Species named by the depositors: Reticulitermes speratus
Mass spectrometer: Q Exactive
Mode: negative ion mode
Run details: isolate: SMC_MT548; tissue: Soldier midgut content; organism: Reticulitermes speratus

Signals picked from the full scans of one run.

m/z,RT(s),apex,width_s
278.987,3559,1.8e4,38
567.794,3559,1.8e4,13
281.002,3559,1.7e4,17
466.863,3559,1.6e4,25
588.854,3561,2.9e4,42
503.781,3561,1.8e4,34
464.028,3561,1.7e4,17
365.883,3561,1.6e4,15
512.792,3563,2.5e4,15
253.144,3563,2.0e4,68
452.041,3563,1.6e4,12
239.128,3563,1.5e4,8
274.858,3563,1.2e4,15
360.975,3565,2.9e4,19
340.854,3565,2.2e4,12
488.754,3565,1.6e4,21
314.970,3567,1.4e4,12
283.958,3567,1.2e4,17
